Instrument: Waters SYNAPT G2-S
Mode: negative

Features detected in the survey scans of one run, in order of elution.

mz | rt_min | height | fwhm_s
289.129 | 4.31 | 3.8e2 | 7
360.150 | 4.31 | 3.2e2 | 28
311.149 | 4.31 | 3.2e2 | 7
376.139 | 4.31 | 2.3e2 | 11
261.007 | 4.31 | 2.2e2 | 25
433.114 | 4.33 | 3.8e3 | 4
387.165 | 4.33 | 1.2e3 | 5
345.155 | 4.33 | 9.9e2 | 7
219.064 | 4.33 | 5.6e2 | 5
472.164 | 4.33 | 4.2e2 | 9
366.021 | 4.33 | 3.5e2 | 15
227.128 | 4.33 | 3.5e2 | 9
443.193 | 4.33 | 3.4e2 | 21
483.151 | 4.33 | 3.0e2 | 8
524.180 | 4.33 | 2.7e2 | 10
253.145 | 4.33 | 2.5e2 | 18
345.119 | 4.35 | 4.1e3 | 5
243.081 | 4.35 | 2.4e3 | 4
137.024 | 4.35 | 1.5e3 | 9
346.131 | 4.35 | 1.4e3 | 11
277.166 | 4.35 | 7.6e2 | 7
441.177 | 4.35 | 7.0e2 | 4
311.069 | 4.35 | 5.3e2 | 5
209.093 | 4.35 | 4.7e2 | 4
280.973 | 4.35 | 2.4e2 | 45
270.134 | 4.36 | 4.1e3 | 6
277.128 | 4.36 | 2.3e3 | 4
284.150 | 4.36 | 1.5e3 | 6
347.134 | 4.36 | 1.2e3 | 4
113.024 | 4.36 | 9.4e2 | 5
407.192 | 4.36 | 9.0e2 | 4
221.079 | 4.36 | 7.1e2 | 6
193.035 | 4.36 | 6.8e2 | 7
292.117 | 4.36 | 5.3e2 | 6
157.122 | 4.36 | 4.6e2 | 4
239.128 | 4.36 | 3.9e2 | 7
292.082 | 4.36 | 3.1e2 | 10
393.159 | 4.36 | 2.5e2 | 26
227.130 | 4.36 | 2.3e2 | 12
385.150 | 4.38 | 3.1e3 | 6
199.096 | 4.38 | 1.5e3 | 6
485.167 | 4.38 | 1.2e3 | 5
155.107 | 4.38 | 1.2e3 | 5
489.070 | 4.38 | 6.7e2 | 5
407.131 | 4.38 | 6.6e2 | 5
386.999 | 4.38 | 6.3e2 | 21
244.154 | 4.38 | 5.9e2 | 3
280.119 | 4.38 | 3.8e2 | 9
360.158 | 4.38 | 2.9e2 | 6
323.006 | 4.38 | 2.4e2 | 22
507.150 | 4.38 | 2.3e2 | 5
179.071 | 4.38 | 2.2e2 | 7
321.155 | 4.40 | 4.0e3 | 5
186.113 | 4.40 | 7.8e2 | 4
695.178 | 4.40 | 7.6e2 | 38
245.139 | 4.40 | 7.3e2 | 8
409.209 | 4.40 | 6.4e2 | 6
223.098 | 4.40 | 2.7e2 | 12
459.093 | 4.43 | 1.8e3 | 6
365.018 | 4.43 | 1.6e3 | 41
306.138 | 4.43 | 9.8e2 | 6
174.956 | 4.43 | 9.1e2 | 12
265.144 | 4.43 | 6.6e2 | 7
223.061 | 4.43 | 4.5e2 | 9
273.076 | 4.43 | 3.8e2 | 10
263.129 | 4.43 | 3.8e2 | 4
527.049 | 4.43 | 3.5e2 | 15
633.292 | 4.43 | 3.5e2 | 7
481.078 | 4.43 | 3.3e2 | 6
289.002 | 4.43 | 3.0e2 | 33
411.166 | 4.43 | 2.6e2 | 7
435.223 | 4.44 | 3.3e3 | 7
449.108 | 4.44 | 2.0e3 | 6
254.103 | 4.44 | 1.5e3 | 6
285.171 | 4.44 | 9.7e2 | 6
656.297 | 4.44 | 6.4e2 | 5
349.202 | 4.44 | 5.2e2 | 4
529.135 | 4.44 | 4.5e2 | 6
471.091 | 4.44 | 4.5e2 | 6
361.189 | 4.44 | 3.0e2 | 21
367.015 | 4.44 | 2.6e2 | 7
283.155 | 4.44 | 2.2e2 | 34
203.128 | 4.46 | 4.3e3 | 4
230.139 | 4.46 | 1.6e3 | 4
185.118 | 4.46 | 1.4e3 | 6
283.118 | 4.46 | 1.4e3 | 6
373.150 | 4.46 | 9.3e2 | 10
425.144 | 4.46 | 6.4e2 | 6
271.116 | 4.46 | 5.3e2 | 8
224.093 | 4.46 | 3.1e2 | 4
226.030 | 4.46 | 2.9e2 | 16
236.082 | 4.46 | 2.7e2 | 11
241.144 | 4.48 | 2.1e3 | 5
194.045 | 4.48 | 1.1e3 | 5
347.122 | 4.48 | 7.8e2 | 4
522.202 | 4.48 | 7.7e2 | 9
150.055 | 4.48 | 4.8e2 | 5
381.132 | 4.48 | 3.8e2 | 5
106.065 | 4.48 | 3.6e2 | 5
429.172 | 4.48 | 2.9e2 | 6
273.170 | 4.50 | 2.6e3 | 5
237.124 | 4.50 | 1.1e3 | 5
337.127 | 4.50 | 7.1e2 | 4
299.187 | 4.50 | 5.6e2 | 7
301.147 | 4.50 | 5.1e2 | 4
352.020 | 4.50 | 3.7e2 | 14
225.113 | 4.50 | 3.7e2 | 9
665.165 | 4.50 | 2.4e2 | 25
299.149 | 4.50 | 2.3e2 | 11
243.123 | 4.51 | 3.5e3 | 4
212.002 | 4.51 | 1.7e3 | 35
155.107 | 4.51 | 1.6e3 | 5
321.011 | 4.51 | 1.6e3 | 41
381.013 | 4.51 | 1.2e3 | 41
570.279 | 4.51 | 1.2e3 | 4
352.111 | 4.51 | 8.4e2 | 4
427.196 | 4.51 | 8.2e2 | 6
429.212 | 4.51 | 4.9e2 | 8
326.113 | 4.51 | 3.8e2 | 4
469.113 | 4.51 | 3.8e2 | 4
363.075 | 4.51 | 3.2e2 | 19
183.102 | 4.51 | 3.1e2 | 5
177.001 | 4.51 | 3.0e2 | 4
335.069 | 4.51 | 2.8e2 | 9
349.126 | 4.51 | 2.5e2 | 4
349.166 | 4.51 | 2.3e2 | 21
387.165 | 4.53 | 3.1e3 | 5
575.273 | 4.53 | 2.3e3 | 4
850.444 | 4.53 | 1.8e3 | 4
388.105 | 4.53 | 1.7e3 | 6
368.080 | 4.53 | 1.7e3 | 4
398.113 | 4.53 | 1.5e3 | 6
551.270 | 4.53 | 1.2e3 | 5
590.231 | 4.53 | 7.9e2 | 4
206.154 | 4.53 | 7.8e2 | 4
201.113 | 4.53 | 4.8e2 | 7
403.197 | 4.53 | 3.6e2 | 10
392.081 | 4.53 | 3.1e2 | 22
257.082 | 4.53 | 2.7e2 | 4
357.118 | 4.53 | 2.6e2 | 9
206.028 | 4.53 | 2.6e2 | 8
198.113 | 4.55 | 3.2e3 | 5
473.073 | 4.55 | 1.9e3 | 6
380.174 | 4.55 | 1.4e3 | 11
403.161 | 4.55 | 1.3e3 | 5
378.156 | 4.55 | 1.0e3 | 7
231.124 | 4.55 | 9.5e2 | 10
164.071 | 4.55 | 9.1e2 | 70
433.113 | 4.55 | 8.9e2 | 5
399.124 | 4.55 | 6.4e2 | 9
373.187 | 4.55 | 5.4e2 | 6
286.109 | 4.55 | 3.9e2 | 5
394.155 | 4.55 | 3.0e2 | 10
374.168 | 4.55 | 2.9e2 | 4
383.171 | 4.56 | 3.0e3 | 5
431.191 | 4.56 | 1.9e3 | 6
171.102 | 4.56 | 1.8e3 | 5
267.123 | 4.56 | 1.3e3 | 9
319.139 | 4.56 | 8.7e2 | 6
297.040 | 4.56 | 6.7e2 | 7
153.092 | 4.56 | 5.4e2 | 5
363.165 | 4.56 | 4.6e2 | 6
265.117 | 4.56 | 4.4e2 | 5
313.165 | 4.56 | 3.7e2 | 14
212.093 | 4.56 | 3.6e2 | 6
637.143 | 4.56 | 3.0e2 | 24
259.995 | 4.56 | 2.5e2 | 19
505.098 | 4.58 | 3.8e3 | 5
142.123 | 4.58 | 2.7e3 | 5
435.223 | 4.58 | 2.5e3 | 5
329.066 | 4.58 | 1.2e3 | 6
411.190 | 4.58 | 1.2e3 | 4
306.063 | 4.58 | 8.8e2 | 5
271.061 | 4.58 | 7.0e2 | 25
286.039 | 4.58 | 5.5e2 | 7
220.097 | 4.58 | 4.1e2 | 5
556.113 | 4.58 | 3.4e2 | 12
244.070 | 4.58 | 2.9e2 | 5
382.015 | 4.58 | 2.2e2 | 12
395.165 | 4.61 | 3.6e3 | 6
254.101 | 4.61 | 2.8e3 | 6
316.071 | 4.61 | 1.4e3 | 6
234.973 | 4.61 | 6.6e2 | 28
405.212 | 4.61 | 4.4e2 | 8
295.130 | 4.61 | 3.7e2 | 6
347.209 | 4.61 | 3.1e2 | 13
691.187 | 4.61 | 2.7e2 | 14
379.141 | 4.61 | 2.6e2 | 10
254.140 | 4.63 | 2.7e3 | 6
465.197 | 4.63 | 8.4e2 | 5
265.106 | 4.63 | 5.0e2 | 5
204.981 | 4.63 | 4.7e2 | 35
527.034 | 4.63 | 2.7e2 | 14
351.017 | 4.64 | 1.6e3 | 25
433.207 | 4.64 | 1.2e3 | 6
285.170 | 4.64 | 1.1e3 | 7
696.180 | 4.64 | 3.6e2 | 35
179.071 | 4.64 | 3.6e2 | 7
277.003 | 4.64 | 2.3e2 | 16
219.138 | 4.66 | 2.2e3 | 5
